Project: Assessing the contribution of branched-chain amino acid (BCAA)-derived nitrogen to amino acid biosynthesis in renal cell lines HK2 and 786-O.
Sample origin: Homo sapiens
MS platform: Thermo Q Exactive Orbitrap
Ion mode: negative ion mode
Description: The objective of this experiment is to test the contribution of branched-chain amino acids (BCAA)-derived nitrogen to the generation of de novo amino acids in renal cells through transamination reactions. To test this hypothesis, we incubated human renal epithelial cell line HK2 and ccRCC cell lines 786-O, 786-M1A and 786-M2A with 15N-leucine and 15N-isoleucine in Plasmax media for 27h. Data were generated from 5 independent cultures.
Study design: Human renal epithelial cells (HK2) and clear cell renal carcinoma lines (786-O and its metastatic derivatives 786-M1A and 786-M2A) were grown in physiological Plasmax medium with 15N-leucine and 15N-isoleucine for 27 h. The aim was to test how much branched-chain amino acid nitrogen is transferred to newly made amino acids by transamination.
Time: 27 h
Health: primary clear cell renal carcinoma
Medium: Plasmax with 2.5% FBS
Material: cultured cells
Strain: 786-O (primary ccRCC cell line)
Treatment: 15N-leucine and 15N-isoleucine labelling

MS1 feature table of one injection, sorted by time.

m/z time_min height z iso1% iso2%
166.957 1.83 1.8e5 - - -
146.082 1.83 1.6e5 - - -
367.996 1.83 1.5e5 - - -
240.084 1.83 1.4e5 - - -
192.910 1.83 1.3e5 - - -
85.999 1.83 1.1e5 - - -
303.080 1.83 9.4e4 - - -
196.902 1.83 8.9e4 - - -
254.079 1.83 8.4e4 - - -
110.024 1.83 8.2e4 - - -
143.034 1.83 8.0e4 - - -
451.150 1.83 6.2e4 - - -
437.213 1.85 7.2e5 1 21 -
105.936 1.85 6.6e5 - - -
125.900 1.85 3.5e5 - - -
300.026 1.85 1.5e5 - - -
242.103 1.85 1.4e5 - - -
147.029 1.85 1.3e5 - - -
88.040 1.85 1.3e5 - - -
322.076 1.85 1.3e5 - - -
500.056 1.85 1.1e5 - - -
278.031 1.85 7.3e4 - - -
248.079 1.85 6.4e4 - - -
456.234 1.85 5.6e4 - - -
96.960 1.85 5.2e4 - - -
368.013 1.87 4.1e5 - - -
392.068 1.87 2.2e5 - - -
298.029 1.87 1.7e5 - - -
279.026 1.87 1.7e5 - - -
234.041 1.87 1.5e5 - - -
161.045 1.87 9.5e4 - - -
590.299 1.87 9.4e4 - - -
79.956 1.87 9.1e4 - - -
424.058 1.87 8.3e4 - - -
340.005 1.87 6.7e4 - - -
142.050 1.87 5.6e4 - - -
405.976 1.87 5.2e4 - - -
137.035 1.89 3.3e5 - - -
76.970 1.89 2.1e5 - - -
176.817 1.89 1.6e5 - - -
484.062 1.89 1.2e5 - - -
116.035 1.89 5.9e4 - - -
243.080 1.89 5.9e4 - - -
109.052 1.89 5.7e4 - - -
343.071 1.89 5.3e4 - - -
164.035 1.91 3.1e5 - - -
173.957 1.91 2.9e5 - - -
222.914 1.91 1.2e5 - - -
96.984 1.91 6.0e4 - - -
134.961 1.91 5.4e4 - - -
170.996 1.94 6.9e5 - - -
142.917 1.94 1.4e5 - - -
103.999 1.96 5.1e5 - - -
232.924 1.96 4.8e5 - - -
95.980 1.96 2.9e5 - - -
80.916 1.96 1.9e5 - - -
78.919 1.96 1.8e5 - - -
140.919 1.96 1.4e5 - - -
154.036 1.96 1.3e5 - - -
130.050 1.96 1.0e5 - - -
254.881 1.96 9.0e4 - - -
214.967 1.96 8.1e4 - - -
216.087 1.96 6.1e4 - - -
310.901 1.96 5.6e4 - - -
121.065 1.96 5.5e4 - - -
154.947 1.98 5.9e5 - - -
174.954 1.98 1.9e5 - - -
141.923 1.98 1.8e5 - - -
252.883 1.98 9.5e4 - - -
120.045 1.98 6.9e4 - - -
187.006 1.98 5.6e4 - - -
334.895 2.00 2.4e5 - - -
132.923 2.00 1.9e5 - - -
328.878 2.00 8.9e4 - - -
198.954 2.00 8.8e4 - - -
262.906 2.00 7.4e4 - - -
155.946 2.00 7.0e4 - - -
124.001 2.00 6.2e4 - - -
115.920 2.02 1.5e5 - - -
196.010 2.02 1.2e5 - - -
154.063 2.02 6.1e4 - - -
261.149 2.02 6.0e4 - - -
440.859 2.02 5.9e4 - - -
165.963 2.04 6.0e5 - - -
171.011 2.04 2.3e5 - - -
215.959 2.04 1.1e5 - - -
212.005 2.04 9.2e4 - - -
307.993 2.04 8.2e4 - - -
368.932 2.04 7.7e4 - - -
227.982 2.04 7.7e4 - - -
305.081 2.04 6.3e4 - - -
370.929 2.04 5.8e4 - - -
138.019 2.06 6.8e5 - - -
100.946 2.06 3.7e5 - - -
105.960 2.06 2.8e5 - - -
116.907 2.06 1.0e5 - - -
219.163 2.06 1.0e5 - - -
199.133 2.06 8.8e4 - - -
118.904 2.06 7.9e4 - - -
223.074 2.06 5.8e4 - - -
134.061 2.09 2.0e5 - - -
76.970 2.09 1.7e5 - - -
137.024 2.09 6.5e4 - - -
359.043 2.09 5.8e4 - - -
162.893 2.09 5.3e4 - - -
98.955 2.09 5.3e4 - - -
137.986 2.11 1.6e5 - - -
245.056 2.11 6.4e4 - - -
167.959 2.11 5.8e4 - - -
167.001 2.13 5.4e5 - - -
353.048 2.13 2.7e5 1 25 -
94.038 2.13 1.7e5 - - -
413.092 2.13 1.6e5 - - -
80.916 2.13 1.5e5 - - -
204.123 2.13 8.7e4 - - -
311.028 2.13 6.5e4 - - -
93.019 2.13 6.0e4 - - -
183.062 2.13 5.6e4 - - -
185.012 2.13 5.4e4 - - -
138.019 2.15 6.3e5 - - -
150.989 2.15 5.5e5 - - -
181.991 2.15 5.2e5 1 14 -
108.978 2.15 3.4e5 - - -
98.024 2.15 2.4e5 - - -
291.998 2.15 1.9e5 - - -
183.057 2.15 1.5e5 - - -
310.926 2.15 1.3e5 - - -
308.928 2.15 1.1e5 - - -
139.006 2.15 8.3e4 - - -
160.061 2.15 7.5e4 - - -
133.086 2.15 6.3e4 - - -
207.138 2.15 6.0e4 - - -
142.957 2.17 7.3e5 - - -
105.936 2.17 6.6e5 - - -
107.934 2.17 3.7e5 - - -
108.996 2.17 3.5e5 - - -
125.900 2.17 3.3e5 - - -
424.059 2.17 1.0e5 - - -
105.955 2.17 9.6e4 - - -
152.985 2.17 7.4e4 - - -
104.987 2.17 7.2e4 - - -
183.110 2.17 6.4e4 - - -
141.923 2.19 2.0e5 - - -
149.968 2.19 1.4e5 - - -
186.973 2.19 1.0e5 - - -
86.024 2.19 5.7e4 - - -
134.975 2.19 5.5e4 - - -
300.012 2.19 5.5e4 - - -
279.026 2.21 1.1e5 - - -
312.913 2.21 9.4e4 - - -
249.781 2.21 7.3e4 - - -
368.013 2.23 2.1e5 - - -
405.976 2.23 6.9e4 - - -
103.999 2.25 4.8e5 - - -
278.031 2.25 8.7e4 - - -
229.057 2.25 7.4e4 - - -
222.043 2.25 5.8e4 - - -
121.029 2.27 6.5e5 - - -
98.949 2.27 4.2e5 - - -
162.902 2.27 1.4e5 - - -
340.005 2.27 6.9e4 - - -
138.019 2.29 6.6e5 - - -
76.012 2.29 6.4e5 - - -
268.923 2.29 7.4e4 - - -
197.031 2.29 6.9e4 - - -
400.867 2.32 1.6e5 - - -
164.899 2.32 1.0e5 - - -
160.849 2.32 6.3e4 - - -
228.931 2.34 4.0e5 - - -
294.903 2.34 2.2e5 - - -
188.938 2.34 2.0e5 - - -
140.978 2.34 9.9e4 - - -
233.923 2.34 9.8e4 - - -
204.912 2.34 5.7e4 - - -
244.905 2.36 6.0e4 - - -
121.029 2.38 6.8e5 - - -
125.899 2.38 2.3e5 - - -
235.953 2.38 1.5e5 - - -
219.186 2.38 9.4e4 - - -
103.999 2.40 4.6e5 - - -
162.959 2.40 2.9e5 - - -
203.834 2.40 2.3e5 - - -
76.970 2.40 1.7e5 - - -
198.864 2.40 9.8e4 - - -
313.930 2.40 8.8e4 - - -
88.048 2.40 7.0e4 - - -
77.013 2.42 3.3e5 - - -
96.984 2.42 5.6e4 - - -
213.185 2.44 7.3e4 - - -
130.095 2.44 6.4e4 - - -
105.936 2.46 6.5e5 - - -
207.829 2.46 9.4e4 - - -
75.015 2.46 8.6e4 - - -
134.975 2.46 5.2e4 - - -
206.949 2.48 1.0e5 - - -
152.071 2.48 6.9e4 - - -
210.051 2.48 6.8e4 - - -
146.965 2.50 2.0e5 - - -
249.149 2.50 1.8e5 - - -
282.251 2.50 7.5e4 - - -
